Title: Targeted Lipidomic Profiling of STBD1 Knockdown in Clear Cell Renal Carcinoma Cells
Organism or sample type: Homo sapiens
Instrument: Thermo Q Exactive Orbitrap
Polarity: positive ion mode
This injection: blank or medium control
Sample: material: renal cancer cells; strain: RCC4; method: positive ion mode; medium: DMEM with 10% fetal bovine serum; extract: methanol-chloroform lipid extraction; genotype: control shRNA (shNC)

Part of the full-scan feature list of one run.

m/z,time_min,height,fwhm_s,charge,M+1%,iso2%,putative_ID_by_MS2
862.6326,9.47,1.5e6,11,1,70,19,C50H88NO8P [M+H]+
783.0692,9.47,8.2e5,9,1,21,-,
812.5420,9.47,5.6e5,11,1,43,35,
700.5281,9.47,4.8e5,11,1,60,-,
840.5270,9.47,4.0e5,21,1,66,38,
760.5853,9.49,1.9e8,9,1,49,12,C42H82NO8P [M+H]+
782.5670,9.49,1.8e7,13,1,46,12,C42H82NNaO8P+
790.5590,9.49,4.9e6,9,1,42,45,
1520.1641,9.49,3.7e6,8,1,91,48,
1542.1462,9.49,2.1e6,8,1,106,45,
605.5501,9.49,1.4e6,9,1,33,12,C39H73O4+
798.5408,9.49,1.1e6,17,1,57,21,
752.5587,9.49,1.0e6,9,1,33,-,C43H79NO7P+
1162.3560,9.49,8.1e5,8,2,122,-,
760.4927,9.52,4.0e5,11,-,-,-,
520.5090,9.54,7.8e6,8,1,37,6,Cer 34:1;O2; C34H67NO3 [M+H-H2O]+
538.5196,9.54,4.7e6,6,1,39,8,Cer 34:1;O2; C34H67NO3 [M+H]+
1546.1795,9.54,1.5e6,9,1,80,46,
494.5659,9.54,1.3e6,6,1,29,-,
1320.0810,9.54,6.7e5,6,1,74,-,
706.5734,9.54,6.5e5,9,1,48,13,PC O-31:0; C39H80NO7P [M+H]+
1175.3651,9.54,5.2e5,9,2,138,-,
786.6008,9.57,6.6e7,11,1,48,13,C44H85NO8P+
810.5993,9.57,3.9e6,9,1,49,-,
560.5015,9.57,3.5e6,8,1,39,8,
538.5923,9.57,1.2e6,6,1,36,-,
1568.1608,9.57,9.8e5,11,1,95,55,
832.5843,9.57,4.7e5,11,1,65,-,
1594.1810,9.57,4.7e5,8,1,72,56,
808.5827,9.59,9.8e6,14,1,51,-,
836.6165,9.59,1.6e6,13,1,59,16,
794.6301,9.59,1.2e6,8,1,44,-,
816.6110,9.59,5.5e5,8,1,34,-,
750.5421,9.62,1.7e6,8,1,50,-,
876.5708,9.62,1.2e6,14,1,53,15,
795.5756,9.62,5.3e5,13,2,92,-,
612.5929,9.65,1.3e6,8,1,44,9,
770.6060,9.65,9.9e5,16,1,50,14,
824.5578,9.65,5.7e5,18,1,75,27,C44H84KNO8P+
732.5902,9.67,5.9e5,17,1,47,-,C41H82NO7P [M+H]+
750.5868,9.70,1.6e6,6,1,45,11,
728.6039,9.70,4.7e5,8,1,45,-,HexCer 36:1;O2; C42H81NO8 [M+H]+
726.5431,9.73,5.9e5,10,1,46,-,
718.5385,9.78,4.9e6,8,1,40,11,
740.5203,9.78,7.2e5,9,1,45,-,
834.5983,9.78,6.1e5,11,1,47,-,
748.5859,9.78,5.8e5,11,1,49,-,PC 33:0; C41H82NO8P [M+H]+
1488.8914,9.78,4.7e5,6,1,87,44,
812.6165,9.81,1.8e6,13,1,52,16,PC 38:3; C46H86NO8P [M+H]+
1466.9094,9.81,6.3e5,6,1,90,44,
733.6223,9.81,5.2e5,11,1,46,-,SM 36:0;O2; C41H85N2O6P [M+H]+
663.4538,9.83,8.6e7,6,1,46,11,
764.5741,9.83,6.5e7,6,1,53,15,
750.5584,9.83,3.2e7,6,1,51,16,
685.4355,9.83,1.3e7,8,1,45,10,
680.4802,9.83,9.6e6,8,1,49,12,
707.4911,9.83,9.1e6,8,1,28,-,
722.5290,9.83,7.2e6,8,1,48,13,
736.5429,9.83,5.8e6,8,1,50,14,
694.4957,9.83,5.0e6,8,1,51,11,
768.5539,9.83,4.4e6,6,1,55,14,
708.5118,9.83,4.3e6,8,1,59,15,
1347.8837,9.83,4.1e6,6,1,78,47,
1342.9284,9.83,3.8e6,6,1,98,38,
721.5069,9.83,2.8e6,8,-,-,-,
701.4095,9.83,1.9e6,8,1,55,19,
1325.9008,9.83,1.1e6,5,-,-,-,
607.3909,9.83,1.1e6,6,1,51,-,
706.4953,9.83,7.9e5,6,-,-,-,
778.5900,9.83,5.1e5,8,1,60,-,
790.5285,9.83,4.4e5,8,1,53,-,
744.5539,9.86,1.2e7,9,1,48,13,
794.5696,9.86,9.8e5,8,-,-,-,
603.5344,9.86,5.6e5,9,1,52,-,
726.4623,9.86,4.5e5,8,1,48,-,
766.5365,9.89,1.4e6,9,1,60,-,
788.5182,9.89,6.2e5,9,1,48,-,
562.5176,9.99,2.9e6,8,1,40,7,
540.5355,9.99,2.7e6,8,1,37,7,
820.6215,9.99,5.0e5,16,1,54,-,PC O-40:6; C48H86NO7P [M+H]+
785.7722,9.99,4.0e5,8,1,49,18,
568.5668,10.02,1.6e7,8,1,40,8,
718.5748,10.02,1.4e6,13,1,42,-,C40H80NO7P [M+H]+
590.5489,10.02,4.6e5,6,1,40,-,
740.5569,10.02,4.2e5,13,1,49,-,
776.5594,10.04,2.4e6,8,1,50,-,C45H79NO7P+
798.5415,10.04,5.8e5,8,1,61,-,
732.7458,10.07,2.1e6,10,1,51,14,
744.5903,10.07,2.1e6,14,1,45,-,
796.5831,10.07,7.1e5,16,1,51,-,
774.6012,10.10,2.8e6,14,1,50,-,
752.6020,10.12,6.4e5,8,-,-,-,
800.6169,10.15,1.4e6,13,1,49,13,C45H87NO8P+
720.5907,10.20,5.5e6,16,1,43,11,C40H83NO7P+
742.5728,10.20,1.2e6,19,1,51,-,
594.5827,10.23,2.1e6,8,1,43,10,
746.6063,10.31,9.3e6,17,1,46,12,
796.6213,10.33,8.0e5,14,1,51,-,
770.5690,10.33,4.2e5,9,1,51,-,
768.5881,10.36,2.9e6,17,1,46,-,
772.6219,10.36,2.0e6,26,1,50,10,C44H87NO7P+
794.6038,10.36,7.5e5,14,1,47,-,C44H86NNaO7P+
732.5546,10.36,5.0e5,9,1,46,-,
702.5438,10.39,4.7e6,9,1,44,-,
724.5257,10.39,9.4e5,9,1,46,-,
562.4552,10.39,6.2e5,9,2,76,-,
774.5421,10.39,5.9e5,9,1,52,-,
746.5104,10.39,4.9e5,9,1,41,-,
752.5593,10.41,3.0e6,8,1,46,13,
550.6291,10.41,7.9e5,8,1,43,8,
684.2036,10.44,8.4e6,6,1,66,47,
778.5750,10.44,1.3e6,8,1,46,20,
728.5593,10.44,1.0e6,9,1,41,-,
717.7350,10.47,2.2e6,10,1,51,15,
704.5593,10.57,9.0e5,11,1,43,11,
762.6011,10.60,5.3e6,11,1,44,12,C42H85NO8P+
784.5837,10.60,1.3e6,11,1,50,-,
754.5748,10.60,7.0e5,8,1,50,16,C43H81NO7P+
780.5905,10.63,4.7e5,10,1,49,-,
810.5987,10.66,9.3e6,11,1,50,13,C44H86NNaO8P+
826.5727,10.66,7.2e5,13,1,57,19,C44H86KNO8P+
868.5574,10.66,4.8e5,11,1,51,39,
811.6674,10.66,4.8e5,11,1,47,17,
788.6170,10.68,3.7e7,11,1,50,13,C44H86NO8P [M+H]+
814.6325,10.68,5.8e6,11,1,52,13,C46H88NO8P [M+H]+
878.5864,10.68,1.7e6,11,1,50,14,
836.6145,10.68,1.4e6,11,1,52,15,C46H88NNaO8P+
811.1004,10.68,5.1e5,8,1,13,-,
522.5976,10.71,4.6e7,6,1,39,7,
588.5332,10.76,1.7e6,6,1,41,-,
548.5406,10.76,7.4e5,6,1,37,-,Cer 36:1;O2; C36H71NO3 [M+H-H2O]+
566.5514,10.76,6.2e5,6,1,36,-,Cer 36:1;O2; C36H71NO3 [M+H]+
778.6175,10.90,8.9e5,6,1,48,14,
1468.9271,10.90,5.8e5,8,1,82,41,
1490.9092,10.90,4.7e5,6,1,77,37,
746.5706,10.92,8.6e6,8,1,47,12,
768.5524,10.92,1.7e6,8,1,46,12,
790.5333,10.92,8.0e5,11,1,47,12,
605.5502,10.92,4.8e5,8,1,42,9,C39H73O4+
772.5860,10.95,6.5e5,10,1,47,-,C43H83NO8P+
830.6489,10.97,6.4e5,6,1,48,13,
1265.8482,10.97,4.0e5,8,1,81,32,
640.6248,11.00,7.6e5,7,1,48,11,
610.5409,11.08,6.2e6,8,1,39,9,
626.5147,11.11,6.3e5,8,1,35,-,
609.5350,11.11,4.1e5,7,-,-,-,
1156.7713,11.22,4.1e5,7,1,71,22,
1134.7896,11.22,4.1e5,7,1,64,26,
607.6509,11.25,6.2e6,7,1,45,10,
772.6224,11.25,4.7e5,17,1,52,-,PC O-36:2; C44H86NO7P [M+H]+
596.5985,11.39,6.3e6,8,1,42,9,
748.6224,11.39,1.7e6,22,1,46,12,C42H86NO7P [M+H]+
758.2224,11.47,3.7e6,7,1,72,59,
593.6351,11.47,3.0e6,8,1,43,9,
651.5541,11.47,6.5e5,8,1,45,-,
774.6378,11.50,2.0e6,18,1,51,13,C44H88NO7P [M+H]+
994.7175,11.50,9.2e5,7,1,64,17,
972.7357,11.50,8.0e5,7,1,58,19,
796.6199,11.50,4.5e5,15,1,53,-,
730.5753,11.53,2.2e6,10,1,46,-,
752.5574,11.53,5.9e5,10,1,44,-,
621.6663,11.55,1.6e6,8,1,45,10,
622.6141,11.58,1.6e6,7,1,43,9,
591.4967,11.61,6.4e6,8,1,40,8,
1160.0044,11.61,6.4e5,8,1,72,29,
607.4706,11.61,4.1e5,8,1,43,10,
813.6854,11.64,1.8e6,13,1,53,16,C47H93N2O6P [M+H]+
835.6674,11.66,6.0e5,10,1,44,14,C47H93N2NaO6P+
617.5123,11.69,2.4e6,8,1,40,9,
732.5905,11.69,6.6e5,11,1,47,13,
667.5280,11.69,6.0e5,6,1,46,13,
717.7353,11.72,8.5e6,10,1,50,13,
359.3711,11.72,8.2e5,10,2,55,-,
787.6698,11.72,6.3e5,11,1,42,14,
790.6328,11.72,4.0e5,13,1,51,14,PC 36:0; C44H88NO8P [M+H]+
643.5280,11.77,9.0e5,8,1,45,9,
816.6489,11.80,7.4e5,18,1,51,15,PC 38:1; C46H90NO8P [M+H]+
832.6643,11.93,7.2e6,6,1,54,15,
810.6826,11.93,2.3e6,6,1,52,15,HexCer 42:2;O2; C48H91NO8 [M+H]+
792.6716,11.93,1.1e6,6,1,57,16,
616.5645,11.93,5.4e5,6,1,44,12,
635.6819,11.93,5.1e5,6,1,49,-,
806.6488,11.98,3.3e6,8,1,51,14,
784.6669,11.98,1.2e6,8,1,52,14,HexCer 40:1;O2; C46H89NO8 [M+H]+
766.6562,11.98,5.8e5,8,1,49,13,
463.4486,12.01,7.2e6,6,1,29,4,
668.5959,12.04,9.3e5,8,1,45,11,
815.7014,12.06,5.9e5,11,1,48,14,SM 42:1;O2; C47H95N2O6P [M+H]+
660.6782,12.20,9.9e5,8,1,47,10,
834.6802,12.31,2.0e6,7,1,54,15,
812.6986,12.31,8.9e5,7,1,53,-,
1136.8048,12.31,4.8e5,8,1,73,26,
1158.7864,12.31,4.0e5,8,1,69,25,
808.6640,12.37,1.4e6,6,1,53,15,
786.6823,12.37,6.3e5,6,1,49,16,
832.2412,12.42,1.1e7,8,1,81,68,
859.2518,12.42,2.1e6,8,1,85,70,
820.6652,12.53,5.4e5,7,1,50,-,
974.7519,12.62,8.8e5,7,1,64,21,
996.7336,12.62,8.7e5,7,1,60,22,
